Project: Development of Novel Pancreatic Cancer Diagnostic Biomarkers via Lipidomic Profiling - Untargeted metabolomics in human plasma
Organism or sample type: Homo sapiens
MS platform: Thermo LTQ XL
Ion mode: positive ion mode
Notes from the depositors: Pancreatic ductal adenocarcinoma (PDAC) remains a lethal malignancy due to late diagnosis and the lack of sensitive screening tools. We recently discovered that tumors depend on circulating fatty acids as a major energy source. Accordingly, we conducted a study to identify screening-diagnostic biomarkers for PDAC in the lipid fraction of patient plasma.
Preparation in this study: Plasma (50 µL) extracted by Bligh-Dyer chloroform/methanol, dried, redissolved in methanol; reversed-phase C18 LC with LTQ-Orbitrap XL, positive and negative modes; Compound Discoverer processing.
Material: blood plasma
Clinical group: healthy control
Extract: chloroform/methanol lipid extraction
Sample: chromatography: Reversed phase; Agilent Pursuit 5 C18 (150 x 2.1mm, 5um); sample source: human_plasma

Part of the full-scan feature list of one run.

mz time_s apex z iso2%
121.121 5 3.9e7 - -
121.121 9 3.9e7 - -
152.946 20 3.4e5 - -
191.022 26 4.0e5 - -
199.168 26 3.3e5 - -
199.168 36 3.3e5 - -
121.121 37 3.9e7 - -
121.121 44 3.9e7 - -
199.168 45 3.6e5 - -
152.946 46 3.2e5 - -
191.022 49 3.6e5 - -
152.946 53 3.2e5 - -
121.121 59 3.7e7 - -
115.223 61 9.2e5 - -
121.121 61 5.6e7 - -
103.111 61 2.6e7 - -
199.168 61 3.4e5 - -
138.905 65 8.4e5 - -
80.947 65 1.3e6 - -
116.070 67 1.9e6 - -
203.051 68 1.2e7 - -
281.171 68 2.6e6 - -
216.922 68 1.1e6 - -
225.033 70 1.2e6 - -
136.047 70 1.1e6 - -
83.046 71 1.1e7 - -
118.086 71 6.4e6 - -
90.976 71 4.0e6 - -
83.021 71 2.2e6 - -
157.083 71 2.2e6 - -
140.067 71 1.5e6 - -
271.038 71 1.4e6 - -
114.065 71 1.4e6 - -
219.025 71 3.2e6 - -
158.963 71 3.1e6 - -
226.950 71 2.7e6 - -
106.950 71 1.1e6 - -
115.036 71 1.1e6 - -
242.924 74 1.3e6 - -
132.101 78 1.2e7 - -
166.085 78 3.5e6 - -
205.096 78 1.3e6 - -
86.096 78 1.0e6 - -
245.135 80 1.9e6 - -
273.166 82 8.9e5 - -
169.119 83 8.6e5 - -
145.016 84 1.5e6 - -
205.074 85 1.7e6 - -
121.121 88 4.1e7 - -
229.140 88 5.4e6 - -
207.158 88 5.1e6 - -
224.184 88 2.0e6 - -
391.228 90 1.8e6 - -
359.202 90 1.9e6 - -
121.121 93 3.9e7 - -
83.046 94 7.5e5 - -
405.244 96 1.1e6 - -
373.218 98 7.8e5 - -
398.239 101 8.2e6 1 -
376.257 101 3.2e7 1 2
61.064 102 1.2e7 - -
393.284 104 2.2e7 1 -
121.121 104 4.2e7 - -
103.111 104 2.0e7 - -
79.075 104 4.3e6 - -
313.197 104 9.2e5 - -
419.259 108 6.7e5 - -
104.114 112 1.4e6 - -
122.125 112 3.1e6 - -
83.046 112 6.7e5 - -
185.116 115 4.6e5 - -
286.142 117 2.9e6 1 -
189.096 119 4.6e5 - -
185.116 119 3.9e5 - -
316.247 127 4.0e5 - -
392.253 127 8.3e5 - -
409.279 127 5.8e5 - -
121.121 132 4.2e7 - -
199.168 132 4.8e5 - -
135.101 133 1.1e6 - -
195.035 133 4.3e5 - -
157.083 134 6.6e5 - -
191.178 142 6.3e5 - -
249.181 142 9.8e5 - -
244.226 142 8.4e5 - -
195.035 147 4.1e5 - -
219.194 151 6.8e5 - -
241.176 151 5.6e5 - -
245.173 151 4.7e5 - -
299.160 156 5.5e5 - -
189.096 156 3.4e5 - -
235.168 157 4.6e5 - -
274.273 162 7.1e5 - -
313.142 172 1.1e6 - -
185.116 172 1.6e6 - -
259.189 173 2.0e7 1 -
281.171 173 7.3e6 1 -
276.215 173 1.8e6 - -
288.288 173 2.8e6 - -
279.158 175 7.7e6 1 -
205.084 175 2.3e6 - -
301.140 176 4.4e6 - -
149.022 176 1.7e6 - -
145.016 176 9.3e5 - -
205.074 177 8.5e5 - -
393.309 182 3.6e7 1 3
415.291 182 2.7e6 1 -
200.200 182 7.2e5 - -
288.288 189 1.9e6 - -
410.324 190 1.1e6 - -
357.277 190 7.5e5 - -
415.280 190 7.5e5 - -
290.283 192 4.5e6 1 -
273.205 193 1.0e6 - -
199.168 195 7.7e6 1 -
287.220 195 6.0e6 1 -
309.202 195 4.9e6 1 -
304.247 195 4.3e6 1 -
111.116 195 1.6e6 - -
247.225 199 3.0e6 - -
269.207 199 2.1e6 - -
264.252 199 1.7e6 - -
313.233 199 8.9e5 - -
308.278 199 7.3e5 - -
205.074 199 6.2e5 - -
329.257 202 1.1e6 - -
83.046 203 3.4e5 - -
260.192 205 5.5e5 - -
468.306 206 3.9e6 1 -
490.288 206 1.1e6 - -
195.035 206 4.6e5 - -
542.321 209 1.8e6 1 -
564.303 209 4.5e5 - -
518.321 210 4.8e5 - -
285.241 211 4.9e5 - -
309.202 211 4.6e5 - -
304.247 211 3.5e5 - -
145.016 213 3.2e5 - -
316.319 213 6.1e5 - -
185.116 213 4.0e5 - -
157.083 213 3.4e5 - -
62.067 214 3.2e5 - -
494.321 216 3.4e6 1 -
516.303 216 7.2e5 - -
380.254 216 3.3e5 - -
228.231 220 1.2e6 - -
568.337 223 1.6e6 1 -
482.321 223 1.3e6 - -
275.256 223 5.1e5 - -
544.337 224 2.9e6 1 -
520.337 226 1.2e7 1 5
200.200 227 1.2e6 - -
542.319 227 1.0e6 - -
478.290 228 6.1e5 - -
185.116 232 2.5e5 - -
281.171 233 3.7e5 - -
518.319 234 1.7e6 1 -
275.257 234 7.5e5 - -
316.319 234 6.5e5 - -
292.283 234 4.6e5 - -
546.352 235 5.1e5 - -
522.353 235 4.4e5 - -
991.668 239 4.1e5 - -
115.242 239 2.9e5 - -
496.337 239 3.7e7 1 4
454.291 241 4.3e5 - -
242.246 243 1.1e6 - -
121.121 244 2.1e7 - -
522.353 244 1.1e7 1 -
289.272 244 1.1e6 - -
306.298 244 5.4e5 - -
544.335 245 1.2e6 - -
355.282 245 8.1e5 - -
372.309 246 2.8e6 - -
377.264 246 1.5e6 - -
281.171 248 5.5e5 - -
325.308 248 2.4e6 - -
343.319 248 1.3e6 - -
214.252 248 9.5e5 - -
480.342 249 3.4e6 1 -
365.301 249 6.9e5 - -
256.262 250 1.0e7 1 -
278.244 250 9.5e5 - -
104.114 251 5.8e5 - -
510.353 252 3.5e6 1 -
482.358 254 6.4e6 1 -
228.231 256 1.8e7 1 -
282.278 256 8.7e6 1 -
269.225 256 2.1e6 - -
325.303 257 1.9e6 - -
303.288 257 6.9e6 1 -
325.270 257 1.7e6 - -
320.314 257 1.4e6 - -
346.273 258 2.8e6 - -
508.374 258 1.6e6 - -
353.264 258 1.4e6 - -
331.283 259 1.4e6 - -
230.247 260 2.5e6 - -
325.309 260 1.3e6 - -
283.273 261 2.0e6 - -
379.280 261 9.6e5 - -
374.324 262 2.0e6 - -
357.298 262 7.7e5 - -
546.350 262 2.8e6 1 -
524.368 265 1.4e7 1 5
482.321 267 4.7e5 - -
318.314 269 1.3e6 - -
260.192 269 4.2e5 - -
195.035 269 4.0e5 - -
316.319 270 9.9e5 - -
300.288 270 7.4e5 - -
242.246 271 6.7e6 1 -
228.195 271 1.0e6 - -
270.278 271 1.2e7 1 -
284.293 277 1.2e7 1 -
306.275 277 7.4e6 1 -
413.264 278 7.4e6 1 -
391.282 279 2.5e7 1 -
149.022 279 2.2e6 - -
279.158 279 1.4e6 - -
473.315 281 2.1e6 - -
371.314 282 3.7e6 1 -
381.296 282 2.0e6 - -
310.309 282 1.8e6 - -
376.340 282 1.6e6 - -
510.389 282 1.3e6 - -
393.296 282 9.7e5 - -
359.314 282 9.7e5 - -
312.325 284 2.8e6 - -
256.262 285 4.0e7 1 1
298.309 285 4.2e5 - -
284.293 286 7.0e5 - -
104.114 288 4.4e5 - -
311.304 289 2.1e6 1 -
199.168 291 3.3e5 - -
388.340 291 2.6e5 - -
219.173 292 3.8e5 - -
185.116 294 2.6e5 - -
325.308 294 7.4e5 - -
135.101 294 5.2e5 - -
195.035 295 4.4e5 - -
371.314 296 4.1e5 - -
326.340 297 3.6e5 - -
280.262 298 4.0e5 - -
338.340 298 3.4e5 - -
419.313 299 5.6e5 - -
298.309 300 2.0e7 1 -
270.278 300 1.2e7 1 -
320.291 300 1.6e6 - -
312.325 302 1.7e6 - -
281.171 302 5.9e5 - -
209.050 302 3.7e5 - -
282.278 303 1.2e6 - -
230.247 303 4.8e5 - -
260.192 304 4.2e5 - -
360.322 307 3.8e6 1 -
338.340 308 1.1e7 1 -
457.339 308 3.4e6 1 -
98.983 309 1.4e6 - -
435.358 309 2.7e7 1 4
323.233 309 2.3e6 - -
211.108 309 9.0e5 - -
424.340 313 9.3e5 - -
340.355 313 5.3e6 1 -
362.337 314 2.1e6 1 -
268.298 314 4.8e5 - -
379.317 314 6.6e5 - -
284.293 315 4.5e7 1 2
260.192 317 4.6e5 - -
368.387 318 5.4e5 - -
673.525 319 3.0e5 - -
298.309 319 2.6e6 1 -
354.371 319 3.7e5 - -
338.340 321 3.2e5 - -
230.247 321 2.9e5 - -
157.083 322 2.7e5 - -
104.114 323 4.2e5 - -
281.171 323 5.1e5 - -
149.116 323 2.4e5 - -
135.101 324 5.7e5 - -
466.532 326 6.9e5 - -
244.262 327 3.0e5 - -
372.291 329 7.1e5 - -
209.051 329 5.8e5 - -
391.282 329 3.6e5 - -
308.293 330 1.2e6 - -
185.116 331 2.5e5 - -
312.325 334 7.9e5 - -
429.371 334 3.0e6 1 -
469.363 334 3.5e5 - -
396.418 336 1.4e6 1 -
340.355 337 3.1e5 - -
531.405 338 9.3e5 1 -
326.340 339 4.4e5 - -
675.540 342 2.3e6 1 9
322.309 346 2.4e5 - -
701.556 349 1.4e6 1 10
312.324 349 4.0e5 - -
396.418 351 4.3e5 - -
185.104 351 1.5e5 - -
442.351 354 5.1e5 - -
410.433 354 1.9e5 - -
276.215 355 1.8e5 - -
391.281 355 1.8e5 - -
199.168 355 1.7e5 - -
730.535 358 3.0e5 - -
83.046 359 1.2e5 - -
689.555 360 7.8e5 1 -
756.550 362 1.3e5 - -
780.549 366 8.8e5 1 11
62.067 366 9.4e4 - -
424.449 371 4.2e5 1 -
242.283 371 8.9e4 - -
281.170 371 1.0e5 - -
185.104 371 1.0e5 - -
756.550 372 2.0e5 - -
782.566 373 2.4e5 - -
680.476 374 9.7e4 - -
663.450 375 4.9e5 1 -
400.340 375 9.6e4 - -
703.571 376 2.4e6 1 10
62.067 380 6.1e4 - -
806.565 382 6.0e5 1 14
729.587 384 1.1e5 - -
732.549 384 1.0e5 - -
431.386 385 7.2e4 - -
185.116 385 6.3e4 - -
782.566 388 8.4e5 1 12
808.582 391 7.5e4 - -
115.246 393 7.7e4 - -
758.566 394 1.2e6 1 11
185.116 396 5.4e4 - -
195.035 402 1.4e5 - -
260.192 402 1.2e5 - -
242.283 403 4.0e5 - -
209.050 403 1.8e5 - -
429.370 403 1.8e5 - -
185.092 403 1.1e5 - -
379.352 403 1.2e6 1 -
808.581 404 2.6e5 1 -
784.581 411 1.3e6 1 -
61.064 411 3.1e6 - -
818.601 411 2.8e5 - -
792.586 412 4.6e5 1 -
810.597 412 2.6e5 - -
742.570 413 8.4e5 1 -
369.349 413 3.6e6 1 -
452.480 413 5.8e5 - -
115.239 415 2.1e5 - -
768.587 415 2.3e6 1 12
772.581 415 4.5e5 1 -
426.355 415 3.3e5 - -
258.277 417 8.4e5 - -
794.601 417 3.0e5 - -
731.602 419 2.5e5 1 -
834.597 421 2.1e5 - -
734.566 421 1.2e5 - -
835.601 423 1.1e5 - -
760.581 426 8.6e5 1 12
810.596 432 4.4e5 1 -
143.045 435 8.1e4 - -
281.171 435 7.3e4 - -
786.597 440 8.6e5 1 13
258.278 449 1.3e6 1 -
143.045 449 1.9e5 - -
199.168 449 1.1e5 - -
185.097 450 2.3e5 - -
149.116 451 1.0e5 - -
812.613 456 3.2e5 1 -
104.114 460 2.1e5 - -
83.046 460 1.7e5 - -
185.093 460 2.0e5 - -
480.511 462 1.3e6 1 -
636.553 463 2.7e5 - -
157.083 463 2.0e5 - -
281.171 466 4.4e5 - -
276.215 466 1.7e5 - -
185.103 466 1.6e5 - -
149.116 466 1.4e5 - -
391.282 467 1.5e5 - -
796.618 468 2.2e5 - -
759.633 472 4.6e5 1 -
421.399 479 1.7e5 - -
788.612 479 3.7e5 1 -
115.014 479 1.4e5 - -
143.045 480 2.8e5 - -
185.092 480 4.2e5 - -
100.998 480 1.1e5 - -
785.649 485 2.0e5 - -
811.665 489 4.1e5 1 -
494.527 491 1.5e5 - -
185.104 498 1.9e5 - -
258.278 499 1.1e6 1 -
612.553 499 4.8e5 1 -
391.282 499 3.1e5 - -
313.272 499 2.3e5 - -
83.046 499 2.0e5 - -
157.083 502 2.3e5 - -
185.092 503 3.4e5 - -
773.649 507 4.4e5 1 -
